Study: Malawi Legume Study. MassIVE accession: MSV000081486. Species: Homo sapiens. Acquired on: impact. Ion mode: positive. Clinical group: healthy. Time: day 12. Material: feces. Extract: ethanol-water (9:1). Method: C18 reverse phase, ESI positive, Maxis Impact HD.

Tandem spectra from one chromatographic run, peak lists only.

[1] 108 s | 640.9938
mass <- c(80.950, 145.050, 207.021, 295.168, 301.075, 304.982, 308.202, 338.935, 340.235, 343.185, 408.839, 416.807, 430.339, 440.974, 444.322, 445.670, 479.505, 480.969, 540.234, 558.405, 561.979, 564.066, 566.508, 570.864, 593.007, 596.642, 602.000, 603.049, 609.202, 621.159, 623.937, 641.000)
int <- c(14, 16, 22, 23, 15, 16, 14, 16, 20, 13, 14, 14, 22, 13, 14, 14, 19, 12, 20, 13, 22, 14, 18, 22, 16, 18, 13, 20, 11, 12, 20, 100)

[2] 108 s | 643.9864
mass <- c(227.143, 248.927, 303.188, 311.956, 325.901, 328.056, 330.198, 343.214, 350.966, 351.013, 356.326, 373.979, 375.937, 417.026, 434.995, 439.113, 439.218, 444.208, 455.983, 464.157, 465.226, 477.870, 520.235, 522.230, 523.003, 528.156, 532.963, 540.003, 542.001, 549.311, 553.815, 558.014, 592.589, 602.038, 617.854, 641.013)
int <- c(24, 38, 32, 28, 50, 53, 27, 27, 23, 42, 27, 45, 30, 38, 28, 35, 54, 23, 65, 27, 26, 36, 24, 77, 26, 43, 34, 24, 24, 43, 27, 30, 26, 46, 41, 100)

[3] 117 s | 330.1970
mass <- c(83.062, 86.098, 97.029, 98.060, 110.072, 116.066, 126.056, 149.056, 155.148, 156.077, 164.116, 170.137, 181.068, 182.048, 183.150, 184.147, 184.994, 185.129, 195.113, 196.110, 197.061, 202.089, 209.130, 211.144, 212.975, 216.141, 225.127, 236.064, 246.112, 255.140, 265.129, 267.139, 273.006, 274.155, 294.186, 312.194)
int <- c(11, 65, 11, 10, 18, 15, 11, 12, 17, 100, 15, 28, 18, 11, 57, 11, 14, 14, 18, 13, 11, 15, 10, 37, 10, 11, 25, 11, 16, 14, 16, 14, 15, 67, 15, 15)

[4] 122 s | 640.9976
mass <- c(168.071, 173.029, 195.118, 196.947, 204.077, 214.131, 230.111, 236.880, 285.953, 303.910, 338.914, 341.059, 345.870, 351.750, 372.940, 409.250, 464.142, 464.495, 468.193, 484.529, 503.217, 521.143, 523.073, 528.118, 552.988, 562.032, 567.061, 578.878, 584.603, 600.012, 602.025, 603.881, 613.137, 623.015, 624.009, 631.516)
int <- c(39, 39, 31, 32, 36, 45, 29, 32, 34, 25, 25, 31, 27, 31, 24, 28, 27, 27, 40, 32, 28, 46, 40, 32, 25, 33, 39, 26, 40, 24, 100, 31, 26, 25, 24, 29)

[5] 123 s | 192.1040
mass <- c(105.043, 135.046, 143.094, 144.956, 148.079, 167.950, 167.977, 171.078, 175.114, 177.006, 179.957, 192.102)
int <- c(7, 6, 6, 11, 11, 9, 8, 9, 6, 10, 12, 100)

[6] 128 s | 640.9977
mass <- c(122.059, 162.058, 177.055, 201.082, 214.926, 231.916, 244.133, 251.138, 272.996, 318.096, 325.199, 334.037, 338.114, 339.034, 348.076, 366.861, 393.868, 406.464, 409.124, 454.017, 455.982, 463.288, 493.059, 502.985, 510.034, 511.203, 520.541, 543.260, 562.036, 571.133, 581.759, 602.027, 603.033, 622.037, 638.966, 640.999)
int <- c(39, 29, 27, 28, 27, 39, 25, 35, 30, 25, 24, 41, 61, 28, 37, 25, 29, 25, 29, 30, 24, 48, 24, 29, 34, 31, 33, 30, 25, 39, 28, 37, 29, 51, 28, 100)

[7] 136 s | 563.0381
mass <- c(120.079, 126.055, 126.088, 138.056, 156.012, 218.942, 223.026, 233.980, 249.166, 284.099, 291.218, 292.118, 293.014, 294.018, 295.021, 296.016, 297.123, 310.986, 326.870, 337.087, 369.208, 373.019, 378.461, 392.872, 395.993, 406.025, 414.058, 467.046, 480.273, 508.229, 525.874, 526.902, 536.979, 537.428, 541.210, 561.217)
int <- c(9, 5, 7, 7, 6, 6, 8, 5, 8, 4, 5, 6, 100, 13, 12, 4, 7, 6, 5, 5, 5, 5, 6, 4, 6, 5, 4, 5, 5, 5, 7, 6, 6, 6, 6, 6)

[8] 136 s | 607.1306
mass <- c(138.055, 215.997, 228.088, 251.102, 263.013, 267.042, 270.008, 271.031, 283.044, 296.148, 301.945, 312.070, 318.046, 337.104, 338.109, 352.101, 390.849, 390.947, 398.024, 411.018, 418.103, 429.175, 440.725, 444.765, 451.537, 459.019, 465.073, 495.202, 504.448, 526.997, 533.225, 540.015, 562.066, 588.286, 602.720, 605.291)
int <- c(8, 8, 9, 10, 8, 6, 12, 9, 6, 11, 8, 8, 7, 100, 18, 7, 8, 7, 8, 10, 6, 7, 8, 9, 7, 6, 8, 7, 10, 10, 9, 6, 8, 7, 9, 10)

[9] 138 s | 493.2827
mass <- c(118.042, 147.046, 155.120, 162.092, 177.059, 177.092, 195.069, 202.951, 229.043, 233.164, 250.020, 265.087, 279.010, 279.052, 293.024, 307.068, 326.192, 348.133, 349.256, 355.227, 364.933, 372.025, 373.858, 381.052, 383.912, 403.114, 410.058, 413.000, 440.016, 446.010, 450.068, 457.546, 476.257, 491.236, 491.282, 493.281)
int <- c(8, 8, 18, 10, 13, 10, 10, 8, 13, 8, 8, 24, 10, 8, 9, 8, 8, 15, 8, 14, 8, 9, 9, 11, 9, 15, 8, 11, 10, 8, 8, 10, 12, 18, 11, 100)

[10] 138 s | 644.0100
mass <- c(158.992, 186.084, 186.960, 212.036, 232.937, 253.084, 254.921, 283.072, 304.028, 313.084, 326.162, 359.187, 374.196, 410.794, 416.994, 426.735, 437.960, 455.937, 479.178, 481.557, 496.008, 529.170, 540.089, 547.069, 548.725, 560.215, 564.434, 566.249, 577.969, 595.298, 600.516, 601.904, 602.014, 609.465, 640.996, 644.014)
int <- c(6, 12, 6, 6, 7, 6, 7, 6, 6, 6, 7, 8, 8, 11, 7, 6, 6, 8, 6, 8, 8, 8, 8, 6, 6, 7, 7, 7, 7, 8, 7, 6, 7, 6, 19, 100)

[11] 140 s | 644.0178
mass <- c(136.134, 162.059, 164.016, 186.085, 204.904, 264.054, 282.276, 287.946, 334.932, 346.968, 393.037, 413.957, 455.018, 455.988, 465.491, 481.041, 482.242, 483.044, 501.299, 509.984, 514.687, 528.260, 528.308, 532.297, 535.066, 541.997, 550.952, 557.636, 570.464, 602.016, 603.029, 641.003, 641.069, 641.501, 642.003, 644.012)
int <- c(4, 4, 4, 5, 6, 5, 4, 4, 5, 4, 5, 4, 4, 4, 5, 4, 4, 6, 5, 11, 6, 5, 4, 4, 4, 4, 6, 4, 6, 6, 5, 16, 5, 5, 5, 100)

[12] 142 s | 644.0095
mass <- c(93.078, 149.072, 186.965, 208.966, 214.072, 223.066, 266.931, 303.145, 325.017, 342.125, 359.347, 383.167, 387.134, 413.213, 447.864, 521.149, 521.993, 527.054, 529.956, 537.317, 555.025, 569.418, 579.829, 587.552, 588.622, 597.046, 598.826, 599.942, 602.023, 612.640, 621.123, 631.868, 635.903, 641.000, 641.500, 644.009)
int <- c(7, 5, 4, 5, 5, 5, 6, 6, 5, 6, 5, 5, 5, 4, 5, 4, 5, 7, 5, 4, 5, 6, 5, 5, 5, 5, 4, 4, 7, 5, 5, 6, 5, 10, 11, 100)

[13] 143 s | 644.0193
mass <- c(115.069, 127.038, 204.087, 215.120, 228.942, 245.119, 263.978, 270.134, 272.008, 311.023, 320.134, 332.952, 337.181, 343.023, 350.139, 367.151, 371.084, 376.804, 415.937, 433.399, 449.856, 509.573, 512.920, 523.938, 553.060, 569.601, 602.004, 606.637, 622.023, 623.869, 625.294, 626.052, 641.001, 641.511, 641.995, 642.505)
int <- c(12, 16, 17, 12, 14, 14, 14, 11, 14, 13, 11, 12, 14, 20, 16, 11, 15, 14, 15, 13, 14, 12, 12, 13, 17, 12, 17, 14, 13, 12, 12, 13, 100, 35, 12, 17)

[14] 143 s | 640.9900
mass <- c(142.983, 162.054, 186.076, 252.926, 266.958, 279.988, 320.883, 329.145, 357.085, 357.235, 359.868, 375.014, 417.847, 427.115, 433.059, 438.521, 439.171, 439.971, 442.091, 452.887, 467.142, 487.083, 487.294, 496.507, 524.940, 531.484, 536.509, 558.020, 563.170, 572.252, 594.727, 600.991, 602.043, 606.265, 622.022, 624.576)
int <- c(67, 83, 40, 48, 45, 47, 52, 40, 41, 41, 40, 47, 41, 43, 52, 43, 41, 47, 41, 41, 48, 43, 64, 50, 57, 57, 40, 41, 48, 52, 48, 47, 47, 50, 100, 45)

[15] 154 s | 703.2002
mass <- c(116.069, 126.054, 144.046, 144.069, 162.055, 165.090, 190.053, 198.235, 205.064, 295.096, 316.083, 325.169, 334.088, 342.984, 355.967, 400.725, 401.689, 444.233, 448.846, 470.563, 491.229, 546.968, 561.230, 570.384, 585.501, 594.125, 602.024, 618.090, 638.644, 640.904, 644.018, 668.187, 684.219, 699.790, 700.335, 701.314)
int <- c(10, 7, 8, 10, 100, 8, 26, 9, 9, 7, 14, 9, 29, 7, 9, 7, 14, 7, 9, 7, 7, 7, 9, 10, 9, 12, 16, 8, 9, 7, 47, 8, 10, 11, 11, 13)

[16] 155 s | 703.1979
mass <- c(130.071, 134.063, 140.067, 162.054, 190.048, 194.086, 208.059, 220.017, 243.150, 252.007, 302.205, 316.057, 316.983, 324.054, 334.094, 345.060, 352.106, 353.096, 379.039, 393.159, 395.489, 397.008, 398.117, 400.080, 405.117, 471.958, 495.079, 504.086, 525.543, 541.136, 592.247, 601.031, 644.015, 645.028, 659.558, 703.207)
int <- c(8, 8, 8, 76, 31, 9, 24, 8, 10, 10, 8, 10, 11, 10, 17, 10, 14, 9, 8, 11, 10, 9, 9, 8, 8, 9, 13, 12, 10, 10, 12, 9, 100, 9, 8, 45)

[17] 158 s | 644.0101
mass <- c(83.025, 215.146, 233.106, 260.112, 272.958, 273.964, 275.010, 275.904, 286.913, 308.041, 329.007, 338.074, 348.016, 362.752, 411.075, 427.142, 432.939, 440.881, 445.025, 448.872, 459.976, 465.168, 472.124, 481.235, 483.131, 501.987, 541.872, 542.972, 562.745, 564.831, 602.021, 612.261, 641.006, 641.513, 642.017, 644.009)
int <- c(4, 4, 5, 7, 5, 4, 7, 4, 4, 5, 7, 7, 5, 4, 4, 5, 4, 6, 7, 7, 4, 4, 6, 4, 5, 5, 7, 5, 5, 7, 10, 7, 14, 6, 5, 100)

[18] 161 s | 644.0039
mass <- c(136.120, 229.138, 260.939, 319.074, 325.760, 329.141, 329.182, 333.948, 349.047, 366.726, 375.838, 393.971, 398.341, 430.102, 434.766, 473.999, 482.280, 507.179, 510.427, 512.537, 524.557, 539.026, 551.128, 572.121, 575.565, 577.171, 584.005, 590.222, 599.353, 602.025, 622.019, 622.313, 639.486, 640.950, 641.505, 644.011)
int <- c(7, 7, 6, 6, 6, 9, 6, 6, 8, 7, 7, 7, 7, 6, 9, 7, 7, 7, 7, 9, 7, 6, 7, 8, 7, 7, 6, 6, 7, 13, 12, 7, 18, 6, 11, 100)

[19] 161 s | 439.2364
mass <- c(80.951, 114.140, 119.053, 130.049, 132.069, 140.106, 147.044, 148.045, 186.980, 201.016, 201.051, 203.118, 204.105, 205.104, 206.118, 207.118, 215.153, 218.123, 219.119, 232.989, 244.944, 256.926, 275.182, 276.193, 277.193, 278.192, 292.200, 294.206, 339.004, 339.239, 374.057, 376.178, 381.094, 394.032, 430.711, 439.242)
int <- c(10, 8, 8, 11, 9, 10, 100, 16, 15, 13, 18, 10, 34, 12, 46, 13, 10, 17, 14, 9, 9, 11, 16, 11, 14, 20, 62, 21, 9, 13, 8, 9, 9, 11, 13, 36)

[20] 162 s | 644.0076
mass <- c(146.062, 190.100, 200.110, 207.065, 208.929, 234.897, 308.162, 329.159, 334.045, 346.917, 411.228, 439.092, 451.373, 473.957, 485.089, 490.495, 496.488, 511.619, 535.694, 559.554, 569.745, 574.212, 576.453, 582.026, 582.158, 585.171, 594.187, 597.231, 600.204, 602.023, 605.287, 640.342, 640.924, 641.001, 642.225, 644.010)
int <- c(3, 4, 3, 3, 4, 3, 5, 6, 3, 3, 3, 3, 4, 4, 4, 5, 4, 3, 5, 4, 4, 3, 4, 4, 3, 4, 4, 3, 4, 9, 4, 3, 3, 15, 5, 100)

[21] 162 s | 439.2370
mass <- c(107.053, 119.051, 147.044, 183.107, 187.148, 189.085, 201.047, 204.065, 204.102, 206.117, 206.795, 219.087, 221.069, 221.127, 235.076, 235.133, 245.145, 257.034, 265.061, 274.186, 275.176, 277.186, 278.908, 292.200, 293.205, 294.215, 298.775, 323.120, 324.096, 338.197, 357.095, 357.259, 367.161, 422.154, 437.234, 439.241)
int <- c(5, 4, 100, 5, 6, 6, 4, 4, 59, 7, 5, 4, 5, 15, 4, 4, 5, 4, 4, 4, 9, 4, 5, 42, 17, 9, 5, 6, 6, 4, 5, 4, 5, 6, 6, 46)

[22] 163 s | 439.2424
mass <- c(86.094, 112.113, 119.050, 138.056, 147.045, 148.046, 155.120, 176.106, 201.056, 201.924, 202.066, 204.101, 205.106, 206.115, 206.977, 211.223, 213.128, 220.054, 221.132, 223.142, 240.984, 270.200, 274.195, 275.178, 277.083, 281.080, 292.201, 293.198, 294.204, 307.104, 323.093, 338.125, 420.233, 421.217, 422.163, 439.240)
int <- c(3, 5, 9, 4, 100, 13, 4, 3, 12, 5, 4, 56, 10, 5, 4, 3, 7, 6, 5, 5, 3, 4, 5, 20, 7, 5, 58, 4, 4, 4, 4, 4, 6, 5, 7, 35)

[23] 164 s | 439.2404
mass <- c(91.055, 115.077, 117.070, 119.047, 147.045, 148.042, 189.072, 192.063, 201.054, 202.058, 203.114, 204.101, 205.105, 206.116, 207.121, 218.109, 221.125, 222.132, 235.072, 237.055, 256.059, 274.191, 275.174, 290.085, 292.200, 293.209, 323.090, 388.895, 395.202, 402.072, 422.166, 422.212, 423.156, 425.692, 431.426, 439.244)
int <- c(5, 5, 5, 9, 98, 6, 5, 7, 15, 7, 11, 61, 12, 5, 5, 5, 7, 7, 6, 6, 5, 7, 26, 5, 100, 20, 17, 5, 5, 6, 8, 5, 6, 5, 5, 46)

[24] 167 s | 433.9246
mass <- c(86.096, 98.061, 119.047, 120.071, 126.023, 126.052, 128.988, 130.076, 147.044, 149.090, 156.074, 176.052, 176.105, 183.147, 191.022, 203.115, 204.103, 221.135, 227.109, 242.161, 274.190, 275.173, 292.203, 297.122, 307.200, 315.948, 321.191, 359.143, 378.215, 396.899, 408.909, 410.982, 412.028, 419.963, 431.237, 433.923)
int <- c(11, 4, 8, 6, 5, 10, 4, 5, 100, 4, 6, 4, 4, 6, 5, 7, 48, 4, 4, 5, 4, 14, 29, 4, 6, 6, 9, 5, 6, 4, 5, 5, 4, 6, 5, 8)

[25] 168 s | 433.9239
mass <- c(91.053, 118.078, 119.048, 126.041, 147.044, 180.121, 183.149, 203.115, 204.102, 205.105, 218.115, 221.082, 221.128, 223.072, 243.180, 274.154, 274.190, 274.907, 275.174, 279.058, 289.191, 292.204, 308.957, 318.178, 340.132, 352.198, 354.006, 363.907, 371.140, 377.730, 392.132, 393.210, 403.265, 405.161, 414.163, 421.211)
int <- c(4, 4, 16, 3, 100, 3, 8, 8, 69, 4, 6, 3, 12, 3, 3, 4, 9, 3, 13, 3, 3, 30, 3, 3, 3, 3, 3, 3, 3, 4, 3, 3, 3, 3, 3, 8)

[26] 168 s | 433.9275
mass <- c(75.895, 86.097, 110.073, 116.074, 119.046, 124.036, 147.044, 156.074, 183.149, 188.934, 197.128, 203.114, 204.102, 205.101, 211.136, 221.128, 259.953, 264.090, 268.126, 275.173, 292.200, 297.088, 307.191, 321.193, 323.098, 330.697, 364.207, 378.243, 379.055, 391.145, 393.920, 396.234, 407.015, 421.020, 421.216, 431.190)
int <- c(4, 6, 3, 3, 12, 3, 100, 11, 5, 5, 4, 7, 63, 5, 5, 4, 4, 3, 4, 9, 44, 4, 3, 4, 3, 4, 4, 4, 3, 4, 4, 4, 3, 3, 6, 4)

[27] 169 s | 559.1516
mass <- c(134.051, 159.085, 162.055, 167.097, 184.067, 190.051, 191.051, 208.064, 227.135, 260.157, 270.978, 316.078, 334.087, 335.094, 336.964, 340.049, 352.104, 374.797, 388.067, 423.362, 425.242, 431.066, 433.924, 438.429, 440.819, 444.510, 461.218, 465.210, 470.426, 490.663, 507.221, 513.305, 527.095, 555.638, 556.641, 559.157)
int <- c(9, 9, 100, 10, 11, 45, 16, 33, 9, 12, 9, 15, 17, 11, 11, 10, 10, 12, 12, 11, 9, 9, 15, 9, 9, 9, 9, 15, 9, 9, 9, 9, 11, 9, 11, 15)

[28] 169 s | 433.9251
mass <- c(86.097, 110.092, 112.115, 119.046, 122.071, 126.054, 147.044, 147.991, 155.150, 156.076, 158.991, 183.161, 187.073, 204.100, 207.020, 210.044, 211.144, 221.127, 227.063, 256.166, 274.167, 275.175, 292.204, 321.192, 325.038, 348.128, 354.021, 363.882, 367.655, 368.992, 377.737, 397.253, 409.910, 413.170, 420.211, 431.477)
int <- c(14, 12, 12, 19, 12, 15, 100, 12, 15, 29, 11, 14, 11, 36, 11, 12, 34, 21, 15, 12, 11, 44, 46, 17, 14, 24, 12, 20, 14, 11, 18, 13, 12, 12, 11, 12)

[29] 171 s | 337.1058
mass <- c(84.046, 109.097, 112.077, 119.074, 120.082, 141.000, 156.095, 158.085, 164.981, 166.086, 177.053, 187.069, 191.108, 195.051, 214.921, 216.994, 223.111, 224.936, 227.960, 233.158, 233.182, 237.014, 261.155, 270.104, 271.074, 274.896, 279.130, 280.121, 296.966, 313.972, 319.976, 324.996, 328.928, 332.147, 332.243, 337.106)
int <- c(3, 4, 4, 4, 11, 3, 3, 3, 3, 3, 4, 3, 4, 3, 3, 2, 4, 3, 4, 5, 4, 4, 3, 3, 3, 4, 3, 4, 3, 5, 4, 4, 3, 5, 3, 100)

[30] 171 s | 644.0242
mass <- c(168.065, 202.114, 209.001, 257.162, 261.993, 277.750, 315.059, 316.137, 326.929, 328.908, 334.118, 349.953, 355.116, 364.220, 371.073, 384.088, 386.451, 397.026, 399.172, 403.092, 414.700, 419.974, 421.073, 451.235, 456.190, 501.252, 549.035, 550.634, 552.638, 555.491, 562.354, 571.440, 582.015, 601.963, 602.010, 641.019)
int <- c(54, 64, 48, 50, 48, 62, 76, 54, 48, 58, 56, 58, 72, 70, 48, 48, 50, 68, 64, 70, 66, 100, 64, 56, 58, 60, 56, 64, 68, 56, 52, 48, 48, 68, 56, 98)

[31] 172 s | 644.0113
mass <- c(124.110, 132.091, 138.096, 182.998, 235.066, 268.981, 282.165, 294.116, 297.979, 341.130, 349.069, 355.229, 364.003, 369.095, 383.082, 383.271, 391.953, 396.357, 398.937, 401.960, 405.017, 444.001, 444.170, 465.772, 467.129, 504.221, 559.030, 566.016, 602.014, 606.107, 615.644, 616.296, 632.548, 641.472, 641.507, 644.012)
int <- c(4, 5, 5, 4, 5, 5, 5, 4, 5, 7, 4, 4, 5, 4, 6, 5, 5, 6, 5, 6, 5, 4, 5, 5, 4, 6, 5, 4, 11, 6, 7, 6, 7, 5, 10, 100)

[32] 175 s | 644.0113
mass <- c(136.050, 179.015, 206.078, 240.037, 245.939, 263.079, 310.173, 312.939, 327.919, 333.949, 349.298, 356.190, 374.147, 380.125, 394.894, 408.931, 447.677, 453.290, 474.312, 484.245, 526.982, 536.367, 538.869, 540.031, 562.013, 566.107, 567.445, 588.992, 602.022, 606.042, 641.012, 641.536, 641.613, 641.741, 642.349, 644.014)
int <- c(6, 6, 6, 7, 8, 6, 9, 7, 6, 6, 8, 8, 6, 6, 10, 6, 7, 7, 8, 6, 7, 6, 7, 7, 8, 8, 8, 8, 11, 7, 16, 13, 6, 6, 16, 100)

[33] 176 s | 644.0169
mass <- c(109.026, 188.035, 225.089, 229.098, 243.057, 273.114, 303.116, 308.016, 327.046, 360.096, 388.979, 389.152, 391.095, 403.676, 427.849, 445.010, 449.960, 456.065, 466.933, 482.095, 486.141, 506.243, 546.606, 551.967, 555.133, 575.757, 579.170, 598.009, 602.022, 641.003, 641.515, 641.825, 641.996, 642.202, 642.364, 644.014)
int <- c(5, 5, 6, 6, 6, 5, 6, 6, 6, 6, 8, 7, 7, 8, 5, 8, 6, 6, 6, 11, 6, 7, 6, 5, 8, 8, 6, 6, 8, 17, 6, 7, 7, 6, 7, 100)

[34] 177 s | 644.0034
mass <- c(162.053, 162.107, 167.012, 177.055, 178.121, 198.123, 219.007, 220.020, 265.088, 271.156, 309.071, 341.074, 342.677, 407.002, 432.684, 444.098, 444.771, 447.097, 449.850, 453.230, 478.005, 506.124, 510.992, 515.486, 521.868, 527.076, 531.081, 547.023, 550.964, 562.875, 602.044, 627.049, 637.994, 641.003, 642.018, 644.012)
int <- c(6, 7, 9, 7, 6, 8, 6, 6, 8, 8, 7, 8, 6, 6, 13, 9, 6, 8, 7, 7, 10, 6, 9, 7, 7, 7, 6, 7, 7, 7, 9, 6, 8, 30, 6, 100)

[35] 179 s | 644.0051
mass <- c(126.971, 165.027, 177.928, 204.107, 223.071, 226.916, 263.075, 267.152, 289.164, 295.110, 316.707, 345.063, 358.174, 380.141, 402.066, 402.123, 473.787, 494.977, 517.292, 530.822, 535.044, 535.324, 540.002, 542.740, 547.644, 555.826, 558.191, 564.933, 596.627, 602.030, 622.036, 635.017, 641.021, 641.740, 642.360, 644.010)
int <- c(11, 9, 12, 8, 10, 9, 8, 10, 8, 11, 8, 8, 8, 8, 9, 8, 8, 10, 8, 11, 9, 9, 8, 11, 12, 9, 12, 12, 8, 13, 11, 10, 10, 16, 8, 100)

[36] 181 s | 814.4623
mass <- c(147.119, 186.098, 196.061, 197.011, 216.181, 255.212, 256.190, 256.223, 345.206, 346.835, 382.069, 435.211, 435.276, 435.901, 441.904, 466.119, 546.357, 549.716, 556.363, 560.211, 573.759, 574.382, 575.379, 592.389, 592.779, 593.377, 594.388, 622.023, 696.748, 716.323, 754.366, 754.445, 755.434, 756.433, 789.204, 814.458)
int <- c(5, 5, 4, 4, 5, 8, 4, 4, 6, 4, 5, 4, 10, 4, 4, 6, 4, 6, 4, 4, 4, 10, 4, 21, 5, 6, 5, 5, 5, 5, 7, 26, 11, 7, 4, 100)

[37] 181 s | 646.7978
mass <- c(84.084, 119.052, 143.128, 164.063, 171.870, 218.974, 223.164, 271.220, 275.039, 317.080, 318.934, 331.164, 337.109, 340.096, 380.106, 382.847, 436.856, 438.530, 457.166, 457.212, 458.107, 498.672, 513.235, 523.843, 526.764, 527.260, 530.050, 578.408, 579.119, 581.274, 616.790, 617.283, 622.035, 644.014, 645.013, 646.797)
int <- c(8, 12, 8, 9, 9, 8, 10, 10, 8, 10, 8, 10, 13, 9, 9, 8, 10, 8, 9, 15, 8, 8, 11, 8, 13, 13, 11, 9, 9, 8, 14, 10, 12, 89, 16, 100)

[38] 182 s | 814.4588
mass <- c(195.110, 255.210, 268.075, 287.957, 396.321, 428.910, 465.984, 468.668, 472.327, 482.520, 494.951, 524.122, 530.769, 542.261, 545.353, 559.139, 573.310, 574.373, 592.383, 602.563, 650.244, 657.124, 666.426, 670.057, 676.957, 690.633, 694.638, 703.206, 703.357, 711.948, 717.468, 728.211, 737.853, 754.437, 755.432, 814.460)
int <- c(12, 14, 8, 10, 7, 8, 9, 8, 9, 7, 8, 8, 8, 9, 7, 10, 7, 26, 10, 7, 9, 12, 8, 7, 8, 8, 8, 7, 8, 10, 8, 11, 8, 30, 22, 100)

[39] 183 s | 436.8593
mass <- c(87.046, 87.099, 120.082, 121.101, 127.042, 137.025, 147.049, 152.988, 162.974, 200.022, 204.110, 215.971, 224.156, 229.171, 235.097, 238.035, 239.148, 257.095, 265.150, 270.915, 322.152, 325.096, 327.078, 328.937, 330.199, 334.086, 347.092, 349.143, 378.238, 382.837, 383.841, 395.219, 413.111, 413.482, 415.149, 417.207)
int <- c(48, 47, 45, 38, 38, 38, 100, 38, 41, 38, 66, 40, 43, 36, 36, 43, 43, 64, 36, 47, 59, 55, 45, 36, 41, 55, 45, 48, 55, 59, 81, 48, 55, 41, 57, 50)

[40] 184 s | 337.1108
mass <- c(120.079, 145.024, 160.136, 162.054, 165.029, 177.054, 195.952, 197.084, 200.111, 205.052, 208.979, 216.995, 219.024, 220.039, 237.139, 238.017, 240.953, 243.050, 246.913, 250.008, 250.927, 256.155, 263.059, 271.115, 272.093, 276.110, 295.077, 308.983, 311.179, 311.752, 312.002, 317.103, 323.909, 328.924, 330.086, 335.253)
int <- c(41, 55, 66, 64, 39, 100, 39, 32, 29, 57, 45, 39, 30, 43, 59, 57, 50, 41, 46, 36, 68, 30, 52, 39, 41, 34, 39, 36, 30, 50, 54, 36, 57, 34, 36, 54)
